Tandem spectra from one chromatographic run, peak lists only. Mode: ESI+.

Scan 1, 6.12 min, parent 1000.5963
1000.5952 <16%>
806.5666 <100%>
184.0741 <11%>

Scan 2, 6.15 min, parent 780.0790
760.5764 <46%>
759.5652 <83%>
758.5665 <100%>
721.4685 <3%>
597.4935 <19%>
185.0892 <3%>
184.0742 <90%>

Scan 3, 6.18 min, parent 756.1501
184.0720 <100%>
124.9972 <3%>

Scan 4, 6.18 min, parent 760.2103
758.5659 <3%>
757.1633 <3%>
185.0764 <18%>
184.0736 <100%>
125.0000 <6%>
86.0984 <3%>

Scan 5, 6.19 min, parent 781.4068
762.5782 <2%>
761.5771 <15%>
760.6045 <10%>
760.5578 <8%>
759.5697 <17%>
758.5690 <9%>
722.4815 <40%>
722.4278 <3%>
721.4731 <10%>
598.4849 <35%>
597.4935 <8%>
576.5096 <14%>
184.0733 <100%>
125.0015 <4%>

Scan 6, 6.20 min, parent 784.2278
185.0765 <16%>
184.0732 <100%>
124.9998 <6%>
86.0988 <3%>

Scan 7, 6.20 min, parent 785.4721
186.0777 <23%>
185.0759 <34%>
184.0730 <100%>
125.0003 <4%>

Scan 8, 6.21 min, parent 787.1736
785.6057 <6%>
785.5740 <19%>
186.0850 <65%>
185.0756 <75%>
184.0741 <100%>

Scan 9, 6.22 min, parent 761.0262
758.1653 <3%>
186.0776 <12%>
185.0764 <30%>
184.0738 <100%>
125.0004 <5%>
86.0987 <2%>

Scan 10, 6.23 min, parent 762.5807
762.5797 <100%>
188.0821 <1%>
187.0802 <2%>
186.0776 <8%>
185.0763 <8%>
184.0731 <17%>
125.0010 <1%>

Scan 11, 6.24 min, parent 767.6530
759.5657 <66%>
758.6530 <2%>
758.5637 <76%>
626.5125 <100%>
625.5051 <22%>
624.5114 <11%>
624.4924 <4%>
623.5098 <3%>
185.0789 <7%>
184.0733 <55%>

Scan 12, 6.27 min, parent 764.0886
623.5024 <100%>
436.2913 <4%>
186.0768 <3%>
185.0782 <4%>
184.0715 <8%>

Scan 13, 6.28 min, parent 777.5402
777.5415 <100%>
737.4371 <2%>
664.2693 <4%>
581.1813 <3%>
575.4955 <8%>
504.1031 <4%>
502.3381 <4%>
502.3263 <9%>
478.3246 <31%>
419.2596 <3%>
355.0696 <2%>
319.1933 <3%>
242.9181 <2%>
184.0727 <12%>

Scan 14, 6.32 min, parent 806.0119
785.5836 <87%>
784.5812 <74%>
784.5571 <5%>
747.5974 <16%>
747.5630 <72%>
747.4921 <13%>
622.4929 <17%>
622.4702 <7%>
503.3309 <4%>
185.0829 <3%>
185.0704 <4%>
184.0740 <100%>
125.0011 <8%>

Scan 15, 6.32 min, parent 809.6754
807.0203 <10%>
185.0762 <27%>
184.0739 <100%>
125.0005 <5%>
86.0986 <2%>

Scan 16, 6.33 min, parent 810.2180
185.0762 <18%>
184.0736 <100%>
125.0004 <6%>
86.0984 <3%>

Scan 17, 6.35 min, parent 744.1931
601.5278 <9%>
184.0732 <100%>
124.9987 <11%>

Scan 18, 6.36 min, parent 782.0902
736.4266 <6%>
735.4202 <2%>
184.0719 <100%>
125.0017 <3%>

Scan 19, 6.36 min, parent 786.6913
784.0889 <8%>
186.0775 <16%>
185.0758 <39%>
184.0732 <100%>
124.9997 <4%>

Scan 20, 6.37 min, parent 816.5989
758.6079 <8%>
758.5716 <45%>
758.5512 <16%>
675.5318 <20%>
529.3516 <13%>
528.3476 <10%>
526.3166 <10%>
184.0922 <6%>
184.0717 <100%>
125.0025 <10%>

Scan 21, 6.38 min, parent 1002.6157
1002.6195 <23%>
808.5812 <100%>
184.0722 <17%>

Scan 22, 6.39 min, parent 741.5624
600.5674 <2%>
600.5067 <100%>
599.5056 <12%>
575.5165 <6%>
314.2766 <7%>
313.2735 <5%>

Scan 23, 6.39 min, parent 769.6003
752.5460 <13%>
628.5219 <15%>
627.5242 <5%>
626.5329 <4%>
580.5337 <100%>
579.5311 <16%>
327.2945 <5%>
185.0750 <3%>
184.0725 <45%>
86.0998 <3%>

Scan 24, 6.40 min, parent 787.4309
785.1124 <2%>
785.0860 <2%>
784.0903 <2%>
186.0767 <20%>
185.0759 <34%>
184.0731 <100%>
125.0004 <6%>
86.0984 <2%>

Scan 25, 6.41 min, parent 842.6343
842.6278 <27%>
784.5828 <100%>
184.0730 <23%>

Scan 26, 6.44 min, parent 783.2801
780.0453 <5%>
766.5710 <2%>
625.5184 <9%>
184.0735 <100%>
125.0001 <5%>

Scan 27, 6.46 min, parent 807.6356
807.6319 <100%>
805.0138 <1%>
789.6249 <2%>
748.4938 <14%>
747.4788 <1%>
624.5027 <10%>
623.4990 <2%>
602.5215 <3%>
185.0755 <1%>
184.0726 <53%>
146.9830 <2%>
125.0002 <2%>

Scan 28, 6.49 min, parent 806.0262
785.5876 <8%>
623.4983 <11%>
184.0731 <100%>
125.0010 <3%>

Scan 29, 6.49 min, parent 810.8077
808.0300 <12%>
522.3547 <2%>
186.0783 <2%>
185.0767 <7%>
184.0744 <100%>
125.0008 <6%>
86.0989 <2%>

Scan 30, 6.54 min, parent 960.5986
960.5964 <22%>
768.5831 <7%>
766.5723 <100%>
625.5295 <13%>
184.0741 <10%>

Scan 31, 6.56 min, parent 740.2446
599.5004 <36%>
478.3228 <3%>
185.1005 <6%>
185.0774 <21%>
184.0732 <100%>

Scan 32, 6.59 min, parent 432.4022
195.0324 <3%>
166.0942 <43%>
165.0921 <100%>
154.1049 <4%>
138.1013 <2%>
137.0979 <10%>
125.1335 <3%>
69.0752 <8%>
57.0751 <6%>

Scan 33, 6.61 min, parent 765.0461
762.1709 <4%>
760.5796 <65%>
579.5321 <11%>
496.3429 <6%>
478.3338 <9%>
445.2579 <3%>
187.0780 <3%>
186.0775 <19%>
185.0750 <19%>
184.8570 <3%>
184.0730 <100%>
166.0629 <5%>
125.0005 <17%>
86.0977 <3%>

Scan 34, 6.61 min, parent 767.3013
760.5681 <6%>
626.5225 <95%>
625.5150 <100%>
184.0713 <35%>

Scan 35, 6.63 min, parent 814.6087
814.6132 <100%>
812.0061 <1%>
631.5485 <1%>
629.5436 <5%>
187.0823 <1%>
186.0778 <8%>
185.0813 <9%>
184.0724 <13%>

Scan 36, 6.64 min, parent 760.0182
758.1846 <3%>
758.1547 <3%>
186.0764 <6%>
185.0758 <17%>
184.0735 <100%>
124.9994 <6%>

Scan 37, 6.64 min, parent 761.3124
758.1683 <3%>
185.0757 <2%>
184.0735 <100%>
125.0004 <6%>
86.0987 <3%>

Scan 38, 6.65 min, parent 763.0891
761.5825 <3%>
760.1741 <4%>
186.0774 <12%>
185.0762 <30%>
184.0735 <100%>
125.0004 <5%>
86.0980 <2%>

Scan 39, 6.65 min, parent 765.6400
762.5948 <3%>
624.5255 <11%>
580.5350 <100%>
579.5533 <3%>
579.5261 <15%>
407.2545 <2%>
327.2947 <5%>
188.0812 <6%>
187.0808 <12%>
186.0775 <26%>
185.0753 <28%>
184.0736 <60%>
124.9994 <3%>

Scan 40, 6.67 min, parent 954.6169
954.6134 <18%>
760.5820 <100%>
184.0730 <13%>

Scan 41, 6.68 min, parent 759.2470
757.6125 <7%>
756.2554 <2%>
756.2108 <4%>
740.6454 <3%>
185.0766 <10%>
184.0732 <100%>
124.9972 <2%>

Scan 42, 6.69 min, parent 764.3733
762.5934 <18%>
761.5883 <9%>
760.5915 <7%>
760.5714 <3%>
750.5560 <7%>
579.5295 <75%>
504.3304 <5%>
186.0792 <18%>
185.0748 <33%>
184.0732 <100%>
124.9992 <4%>
71.0762 <2%>

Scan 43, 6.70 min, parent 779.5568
777.1358 <16%>
739.4559 <15%>
720.5239 <96%>
651.4299 <25%>
638.5440 <20%>
638.4315 <53%>
637.5587 <11%>
596.5409 <100%>
596.5256 <21%>
577.5162 <20%>
504.3477 <62%>
504.2877 <47%>
478.3281 <71%>
385.2689 <11%>

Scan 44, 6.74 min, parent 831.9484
829.0285 <5%>
828.9890 <3%>
811.6046 <58%>
810.5999 <58%>
786.5994 <27%>
773.5975 <16%>
772.5606 <22%>
648.5615 <19%>
527.3270 <3%>
186.0773 <4%>
185.0755 <11%>
184.0733 <100%>

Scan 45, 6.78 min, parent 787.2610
784.1092 <3%>
185.0760 <2%>
184.0741 <100%>
125.0006 <6%>
86.0988 <3%>

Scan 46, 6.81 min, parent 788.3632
785.1052 <2%>
186.0779 <2%>
185.0762 <20%>
184.0736 <100%>
125.0002 <6%>
86.0990 <2%>

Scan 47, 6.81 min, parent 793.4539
652.5870 <4%>
652.5344 <100%>
651.5296 <24%>
650.4662 <5%>
186.0733 <2%>
184.0718 <14%>

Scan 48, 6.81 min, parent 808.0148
788.6182 <21%>
787.6079 <37%>
786.6062 <50%>
185.0749 <8%>
184.0732 <100%>
166.0669 <6%>
125.0009 <11%>

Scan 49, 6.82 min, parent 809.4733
791.6617 <4%>
786.6130 <2%>
750.4997 <10%>
749.5037 <5%>
626.5154 <12%>
625.5281 <4%>
184.0732 <100%>
124.9980 <2%>
86.0988 <2%>

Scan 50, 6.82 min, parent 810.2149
808.0611 <4%>
808.0223 <6%>
526.3354 <3%>
184.0736 <100%>
125.0002 <5%>

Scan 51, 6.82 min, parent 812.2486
810.6018 <3%>
809.0318 <3%>
185.0762 <14%>
184.0735 <100%>
125.0002 <5%>
86.0991 <3%>

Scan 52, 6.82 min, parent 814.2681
814.2570 <4%>
812.6354 <4%>
812.6030 <10%>
811.5943 <8%>
811.0172 <10%>
507.3513 <5%>
503.3280 <9%>
502.3253 <3%>
186.0772 <25%>
185.0764 <38%>
184.0738 <100%>
127.0034 <5%>
125.0003 <5%>

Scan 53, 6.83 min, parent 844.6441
786.5974 <100%>
184.0734 <30%>

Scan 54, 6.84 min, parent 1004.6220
1004.6307 <25%>
810.5985 <100%>
184.0719 <11%>

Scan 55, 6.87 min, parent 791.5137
789.0858 <10%>
651.5413 <13%>
651.5304 <13%>
606.5515 <81%>
605.5501 <6%>
188.0805 <5%>
187.0799 <28%>
186.0781 <48%>
185.0762 <64%>
184.0741 <100%>
125.0006 <6%>
86.1012 <6%>

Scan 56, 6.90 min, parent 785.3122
783.5721 <4%>
783.1850 <3%>
783.1475 <3%>
507.3849 <2%>
185.0760 <7%>
184.0737 <100%>
86.1015 <2%>

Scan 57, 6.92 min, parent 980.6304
980.6286 <22%>
786.5988 <100%>
184.0734 <12%>

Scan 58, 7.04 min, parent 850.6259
850.6260 <100%>
847.8547 <1%>
835.6017 <1%>
791.4960 <15%>
776.5193 <1%>
768.5977 <1%>
667.5916 <1%>
667.4991 <3%>
652.5233 <1%>
629.5511 <1%>
198.0885 <1%>
185.0785 <1%>
184.0738 <20%>
162.9555 <1%>

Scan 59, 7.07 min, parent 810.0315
784.5739 <7%>
626.5068 <3%>
185.0802 <5%>
184.0735 <100%>
125.0008 <7%>

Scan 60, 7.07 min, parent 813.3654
811.0653 <3%>
810.0196 <2%>
185.0764 <8%>
184.0739 <100%>
125.0011 <5%>

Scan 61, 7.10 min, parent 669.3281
282.2865 <5%>
270.2753 <4%>
264.2683 <100%>
252.2686 <13%>

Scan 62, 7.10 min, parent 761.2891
758.2362 <2%>
742.6330 <7%>
185.0757 <18%>
184.0727 <100%>
125.0000 <6%>
86.0986 <3%>

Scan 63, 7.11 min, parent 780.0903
780.0882 <100%>
762.5966 <26%>
644.9908 <4%>
644.9567 <3%>
638.5513 <4%>
579.5239 <6%>
576.5716 <3%>
492.3364 <9%>
490.8272 <5%>
390.3062 <3%>
389.2906 <3%>
387.2837 <5%>
184.0730 <85%>
125.0010 <12%>

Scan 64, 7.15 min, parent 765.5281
763.2034 <5%>
763.1528 <5%>
580.5343 <56%>
388.2899 <4%>
187.0810 <3%>
186.0770 <18%>
185.0744 <28%>
184.0736 <100%>
124.9996 <3%>

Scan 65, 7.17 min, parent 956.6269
956.6313 <26%>
762.5985 <100%>
184.0733 <12%>

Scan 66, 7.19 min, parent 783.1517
759.6277 <24%>
641.5457 <15%>
599.5558 <84%>
599.5448 <14%>
184.0760 <100%>
86.0974 <5%>

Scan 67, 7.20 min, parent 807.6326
807.6304 <100%>
788.6119 <9%>
748.5593 <19%>
624.5681 <13%>
605.5291 <1%>
602.5903 <1%>
524.3602 <1%>
506.3580 <1%>
504.3437 <2%>
184.0735 <11%>
125.0015 <1%>

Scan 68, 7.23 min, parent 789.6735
787.1143 <11%>
185.0764 <27%>
184.0740 <100%>
125.0004 <5%>
86.0984 <2%>

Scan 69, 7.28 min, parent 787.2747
768.6414 <4%>
185.0765 <17%>
184.0739 <100%>
125.0008 <5%>

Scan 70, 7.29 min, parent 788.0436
785.1666 <3%>
769.6506 <4%>
186.0776 <8%>
185.0768 <25%>
184.0738 <100%>
125.0005 <4%>

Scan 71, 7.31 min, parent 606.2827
550.2548 <26%>
494.1948 <16%>
343.0870 <15%>
336.1801 <74%>
335.1779 <60%>
298.1278 <11%>
297.1245 <17%>
280.1179 <89%>
279.1153 <100%>
272.2098 <33%>
271.2057 <32%>
224.0555 <20%>
223.0522 <40%>
215.1435 <14%>

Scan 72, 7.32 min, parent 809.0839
809.0905 <17%>
785.6473 <5%>
767.6335 <2%>
749.6074 <4%>
749.5609 <29%>
748.5754 <8%>
667.5613 <8%>
630.6273 <2%>
628.6010 <3%>
625.5682 <21%>
624.5580 <3%>
184.0746 <100%>
125.0008 <8%>

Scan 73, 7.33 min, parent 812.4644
810.0949 <3%>
794.6545 <5%>
793.6582 <2%>
185.0757 <12%>
184.0734 <100%>
125.0011 <4%>

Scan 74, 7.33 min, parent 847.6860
814.6263 <11%>
789.6163 <100%>
788.6135 <9%>
788.5557 <3%>
185.0750 <8%>
184.0732 <88%>
125.0004 <3%>

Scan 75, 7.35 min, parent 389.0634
389.0631 <4%>
371.0536 <21%>
195.0365 <100%>
152.9931 <2%>
134.9791 <4%>
116.9695 <38%>

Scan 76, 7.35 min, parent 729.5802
727.2515 <14%>
588.5811 <11%>
588.5468 <33%>
588.5182 <14%>
467.3308 <6%>
461.2875 <8%>
393.2942 <32%>
392.2897 <50%>
391.2785 <12%>
390.2758 <8%>
340.2944 <12%>
339.2897 <9%>
338.2769 <100%>
337.2745 <89%>

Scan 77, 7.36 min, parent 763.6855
761.2476 <4%>
761.1978 <2%>
186.0763 <2%>
185.0766 <17%>
184.0733 <100%>
125.0006 <3%>

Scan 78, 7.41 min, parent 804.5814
804.5909 <100%>
746.6172 <6%>
746.5945 <3%>
663.5711 <9%>
621.4718 <5%>
484.2785 <2%>
444.3245 <16%>
418.3071 <2%>
387.2866 <5%>
361.2731 <15%>
203.1792 <2%>
186.0732 <2%>
185.0787 <8%>
184.0727 <31%>

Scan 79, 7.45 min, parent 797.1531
795.6083 <9%>
795.5605 <3%>
737.5592 <100%>
736.5471 <4%>
613.5695 <82%>
612.5741 <14%>
603.0248 <11%>
573.5792 <3%>
184.0718 <40%>

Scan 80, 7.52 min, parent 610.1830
610.1829 <100%>
577.1343 <4%>
489.0547 <4%>
415.0369 <5%>
400.9841 <9%>
371.1009 <2%>
355.0688 <74%>
326.9662 <3%>
281.0490 <13%>
266.9980 <12%>
221.0834 <10%>
147.0649 <2%>

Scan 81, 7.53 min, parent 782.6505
782.6489 <38%>
780.1080 <6%>
764.6373 <79%>
723.4953 <9%>
641.5759 <13%>
620.5970 <6%>
602.5850 <34%>
599.4950 <6%>
584.5770 <10%>
572.5677 <4%>
262.2536 <20%>
250.2518 <3%>
184.0733 <100%>
146.9890 <3%>

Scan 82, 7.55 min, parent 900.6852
900.6768 <100%>
842.6695 <1%>
821.6605 <1%>
638.5885 <1%>
237.0810 <1%>
184.0732 <13%>

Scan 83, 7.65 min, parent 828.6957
810.6754 <11%>
809.6515 <7%>
768.5125 <9%>
667.2401 <4%>
666.6367 <100%>
648.6318 <34%>
648.6006 <8%>
626.6003 <3%>
300.2877 <4%>
282.2841 <3%>
199.0943 <5%>
198.0884 <7%>
185.0780 <3%>
184.0737 <37%>

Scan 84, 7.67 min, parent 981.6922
981.6967 <16%>
787.6649 <100%>
184.0745 <16%>

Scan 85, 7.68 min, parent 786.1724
184.0739 <100%>

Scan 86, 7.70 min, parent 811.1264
811.1377 <17%>
808.1290 <3%>
751.6238 <2%>
751.5755 <100%>
750.5694 <5%>
627.5858 <78%>
626.6107 <3%>
626.5880 <14%>
185.0756 <3%>
184.0738 <9%>

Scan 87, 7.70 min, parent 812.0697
809.6685 <19%>
787.6824 <5%>
787.6484 <14%>
776.5695 <9%>
752.6237 <11%>
752.5833 <100%>
752.5261 <7%>
751.5839 <19%>
628.5859 <70%>
627.5750 <28%>
586.5963 <6%>
184.0732 <71%>
146.9825 <4%>

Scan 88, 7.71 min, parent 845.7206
845.7109 <37%>
787.6676 <100%>
787.5966 <2%>
184.0731 <32%>

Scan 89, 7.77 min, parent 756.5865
756.5856 <100%>
615.5637 <17%>
476.3471 <3%>
420.3272 <24%>
418.3055 <14%>
392.3090 <3%>
392.2867 <3%>
390.2762 <6%>
365.3061 <32%>
339.3029 <5%>
339.2873 <21%>
337.2773 <52%>
184.0708 <23%>

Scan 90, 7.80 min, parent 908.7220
908.7214 <15%>
850.6646 <100%>
184.0727 <18%>

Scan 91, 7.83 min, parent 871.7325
871.7247 <9%>
813.6792 <100%>
813.6211 <2%>
184.0737 <23%>

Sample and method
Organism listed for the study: Homo sapiens/Rattus norvegicus
Method: QTOF positive mode
Data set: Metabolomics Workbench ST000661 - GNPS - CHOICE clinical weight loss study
